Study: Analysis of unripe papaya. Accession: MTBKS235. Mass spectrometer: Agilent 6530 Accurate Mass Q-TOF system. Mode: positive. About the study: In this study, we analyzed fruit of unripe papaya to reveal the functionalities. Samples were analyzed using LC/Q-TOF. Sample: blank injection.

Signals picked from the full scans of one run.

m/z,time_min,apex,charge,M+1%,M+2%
172.971,18.99,1.2e3,-,-,-
182.975,19.00,1.4e3,-,-,-
99.927,19.01,1.4e3,-,-,-
144.984,19.04,1.2e3,-,-,-
172.970,19.07,1.3e3,-,-,-
98.964,19.07,1.2e3,-,-,-
172.974,19.10,1.3e3,-,-,-
175.976,19.10,2.0e3,-,-,-
113.963,19.11,2.1e3,-,-,-
163.131,19.12,1.6e3,-,-,-
112.958,19.14,1.5e3,-,-,-
131.930,19.15,1.6e3,-,-,-
182.982,19.15,2.1e3,-,-,-
207.086,19.16,1.3e3,-,-,-
151.043,19.16,1.4e3,-,-,-
133.014,19.16,1.3e3,-,-,-
207.084,19.16,1.2e3,-,-,-
182.978,19.17,1.8e3,-,-,-
183.193,19.18,1.3e3,-,-,-
154.967,19.19,1.3e3,-,-,-
99.926,19.19,1.5e3,-,-,-
109.944,19.23,1.7e3,-,-,-
163.133,19.23,1.6e3,-,-,-
131.932,19.24,1.2e3,-,-,-
144.982,19.24,1.5e3,-,-,-
124.963,19.26,1.4e3,-,-,-
182.979,19.31,1.9e3,-,-,-
99.926,19.31,1.3e3,-,-,-
175.977,19.37,1.5e3,-,-,-
151.042,19.37,1.4e3,-,-,-
175.975,19.43,1.4e3,-,-,-
116.976,19.43,1.2e3,-,-,-
59.051,19.45,1.2e3,-,-,-
151.045,19.45,1.2e3,-,-,-
131.930,19.46,1.4e3,-,-,-
99.927,19.48,1.3e3,-,-,-
151.042,19.51,1.4e3,-,-,-
175.975,19.51,1.4e3,-,-,-
207.084,19.51,1.4e3,-,-,-
128.954,19.54,2.1e3,-,-,-
